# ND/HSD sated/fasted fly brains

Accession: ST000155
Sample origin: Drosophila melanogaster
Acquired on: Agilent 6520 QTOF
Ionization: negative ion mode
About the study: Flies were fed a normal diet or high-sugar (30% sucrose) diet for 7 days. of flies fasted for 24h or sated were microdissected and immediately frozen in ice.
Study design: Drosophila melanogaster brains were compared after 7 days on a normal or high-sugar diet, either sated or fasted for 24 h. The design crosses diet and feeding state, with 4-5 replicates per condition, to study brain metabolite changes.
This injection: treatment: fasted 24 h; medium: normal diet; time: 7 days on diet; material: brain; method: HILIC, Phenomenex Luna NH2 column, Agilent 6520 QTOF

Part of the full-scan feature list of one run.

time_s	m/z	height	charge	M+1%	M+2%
1341	377.990	9.7e2	-	-	-
1341	198.955	8.0e2	-	-	-
1342	552.821	1.7e3	-	-	-
1342	380.908	1.4e3	-	-	-
1342	272.880	1.3e3	-	-	-
1342	442.867	1.3e3	-	-	-
1342	343.993	1.2e3	-	-	-
1342	254.907	1.1e3	-	-	-
1343	431.831	6.4e2	-	-	-
1344	214.912	1.6e3	-	-	-
1344	212.911	7.7e2	-	-	-
1345	196.901	7.8e2	-	-	-
1346	301.015	9.4e2	-	-	-
1347	157.123	1.3e3	-	-	-
1347	655.795	6.9e2	-	-	-
1348	176.044	8.1e2	-	-	-
1349	477.839	1.3e3	-	-	-
1350	176.931	1.2e3	-	-	-
1350	442.870	7.7e2	-	-	-
1351	416.870	1.1e3	-	-	-
1352	166.025	2.0e3	-	-	-
1353	288.908	1.5e3	-	-	-
1353	637.779	7.9e2	-	-	-
1353	198.996	6.5e2	-	-	-
1354	413.825	9.8e2	-	-	-
1355	94.982	7.2e2	-	-	-
1356	254.908	1.1e3	-	-	-
1356	301.012	7.7e2	-	-	-
1356	551.819	6.5e2	-	-	-
1357	1030.008	8.5e2	-	-	-
1358	596.807	9.3e2	-	-	-
1359	191.020	1.2e3	-	-	-
1359	463.017	7.7e2	-	-	-
1359	658.791	7.0e2	-	-	-
1360	519.019	1.4e3	-	-	-
1360	291.083	1.1e3	-	-	-
1360	255.234	1.0e3	-	-	-
1360	463.978	8.0e2	-	-	-
1360	502.833	6.7e2	-	-	-
1361	427.024	2.0e3	-	-	-
1361	504.002	1.1e3	-	-	-
1361	490.800	1.1e3	-	-	-
1362	354.854	1.2e3	-	-	-
1362	478.996	7.1e2	-	-	-
1364	448.005	8.1e2	-	-	-
1364	354.958	7.8e2	-	-	-
1364	275.879	7.1e2	-	-	-
1365	330.905	1.3e3	-	-	-
1365	518.032	1.0e3	-	-	-
1365	700.795	8.6e2	-	-	-
1365	640.783	7.2e2	-	-	-
1366	491.802	6.6e2	-	-	-
1367	196.909	1.2e3	-	-	-
1367	374.856	9.9e2	-	-	-
1367	432.829	8.8e2	-	-	-
1367	150.941	8.5e2	-	-	-
1367	516.803	7.9e2	-	-	-
1367	390.863	7.8e2	-	-	-
1367	379.905	7.1e2	-	-	-
1368	682.786	9.1e2	-	-	-
1368	176.982	8.7e2	-	-	-
1369	330.902	1.3e3	-	-	-
1369	399.859	7.6e2	-	-	-
1369	287.913	7.1e2	-	-	-
1369	478.837	7.0e2	-	-	-
1369	759.770	6.5e2	-	-	-
1370	354.853	1.1e3	-	-	-
1370	212.913	9.1e2	-	-	-
1370	550.767	6.7e2	-	-	-
1371	343.996	1.7e3	-	-	-
1371	358.880	1.1e3	1	29	-
1371	554.817	8.2e2	1	57	47
1371	276.881	6.6e2	-	-	-
1372	311.903	1.6e3	-	-	-
1372	371.870	1.1e3	-	-	-
1372	637.789	9.6e2	-	-	-
1373	198.952	7.3e2	-	-	-
1373	276.933	6.4e2	-	-	-
1374	343.073	1.9e3	-	-	-
1374	196.904	1.0e3	-	-	-
1375	272.883	1.1e3	-	-	-
1376	413.868	1.3e3	-	-	-
1376	287.912	8.1e2	-	-	-
1377	595.796	8.1e2	-	-	-
1377	838.738	6.8e2	-	-	-
1378	416.871	1.2e3	1	25	-
1378	655.791	1.1e3	-	-	-
1378	114.926	1.0e3	-	-	-
1379	260.923	9.5e2	-	-	-
1380	520.844	1.2e3	-	-	-
1380	285.097	7.9e2	-	-	-
1381	276.929	8.0e2	-	-	-
1381	306.079	7.0e2	-	-	-
1381	275.879	7.0e2	-	-	-
1381	544.848	6.4e2	-	-	-
1382	176.045	1.0e3	-	-	-
1382	176.981	7.0e2	-	-	-
1383	285.047	7.3e2	-	-	-
1383	198.999	6.7e2	-	-	-
1383	313.901	6.4e2	-	-	-
1384	255.234	7.5e2	-	-	-
1384	640.784	7.5e2	-	-	-
1384	330.846	6.4e2	-	-	-
1385	197.037	1.5e3	-	-	-
1385	630.792	6.4e2	-	-	-
1386	150.936	8.1e2	-	-	-
1386	478.841	6.6e2	-	-	-
1387	253.021	8.3e2	-	-	-
1387	254.956	7.3e2	-	-	-
1388	186.974	1.2e3	-	-	-
1390	196.903	1.3e3	-	-	-
1391	343.995	1.3e3	-	-	-
1391	314.895	1.2e3	-	-	-
1391	683.791	6.5e2	-	-	-
1392	254.906	1.5e3	-	-	-
1394	291.088	7.0e2	-	-	-
1396	596.819	1.2e3	-	-	-
1396	761.768	6.5e2	-	-	-
1398	630.796	6.9e2	-	-	-
1399	176.043	9.4e2	-	-	-
1400	413.862	1.3e3	-	-	-
1401	372.967	7.6e2	-	-	-
1402	734.766	1.0e3	-	-	-
1403	462.066	1.5e3	-	-	-
1403	272.880	1.0e3	-	-	-
1404	308.505	1.1e3	3	36	-
1404	276.931	9.3e2	-	-	-
1405	255.233	9.5e2	-	-	-
1406	413.824	1.3e3	-	-	-
1406	231.032	7.2e2	-	-	-
1407	354.854	1.1e3	-	-	-
1407	544.845	8.4e2	1	46	-
1407	761.758	6.9e2	1	75	-
1408	168.964	8.2e2	-	-	-
1408	285.046	7.7e2	-	-	-
1408	597.819	6.7e2	-	-	-
1409	252.924	1.6e3	-	-	-
1409	330.903	1.5e3	-	-	-
1409	672.753	8.2e2	-	-	-
1409	313.897	8.1e2	-	-	-
1409	329.028	7.2e2	-	-	-
1409	350.850	6.4e2	-	-	-
1410	364.889	1.1e3	-	-	-
1410	501.834	1.1e3	-	-	-
1410	233.041	1.0e3	-	-	-
1410	379.910	1.0e3	-	-	-
1410	595.796	8.6e2	-	-	-
1410	285.097	8.0e2	-	-	-
1410	613.785	6.9e2	-	-	-
1410	561.819	6.7e2	-	-	-
1411	432.830	1.1e3	-	-	-
1411	291.084	9.6e2	-	-	-
1411	431.834	7.8e2	-	-	-
1411	491.797	6.7e2	-	-	-
1411	115.076	6.6e2	-	-	-
1411	450.832	6.5e2	-	-	-
1412	314.891	1.3e3	-	-	-
1412	332.892	9.2e2	-	-	-
1412	373.859	8.3e2	-	-	-
1412	630.793	6.7e2	-	-	-
1413	612.785	1.2e3	-	-	-
1413	59.015	8.2e2	-	-	-
1413	735.765	7.9e2	1	73	-
1413	152.932	7.5e2	-	-	-
1413	684.787	7.5e2	-	-	-
1414	430.835	2.0e3	-	-	-
1414	399.862	1.4e3	-	-	-
1414	150.938	1.4e3	-	-	-
1414	622.825	1.3e3	-	-	-
1414	560.806	1.2e3	-	-	-
1414	276.930	1.1e3	-	-	-
1414	253.020	9.1e2	-	-	-
1414	761.765	8.4e2	-	-	-
1414	456.965	7.6e2	-	-	-
1414	348.861	7.5e2	-	-	-
1414	191.020	7.4e2	-	-	-
1414	165.135	6.5e2	-	-	-
1415	441.872	1.9e3	-	-	-
1415	594.776	1.9e3	-	-	-
1415	1000.924	1.9e3	-	-	-
1415	212.912	1.3e3	-	-	-
1415	98.953	1.0e3	-	-	-
1415	681.791	8.6e2	-	-	-
1415	235.918	8.0e2	-	-	-
1416	260.919	1.8e3	-	-	-
1416	339.897	1.3e3	-	-	-
1416	254.954	8.6e2	-	-	-
1416	287.912	8.4e2	-	-	-
1416	366.889	6.4e2	-	-	-
1417	137.936	2.0e3	-	-	-
1417	537.806	8.7e2	-	-	-
1417	141.017	7.4e2	-	-	-
1417	350.855	6.5e2	-	-	-
1418	176.932	1.6e3	-	-	-
1418	639.783	1.1e3	-	-	-
1418	208.070	8.4e2	-	-	-
1418	521.847	8.3e2	-	-	-
1418	176.978	8.3e2	-	-	-
1418	400.860	7.5e2	-	-	-
1418	674.795	6.9e2	-	-	-
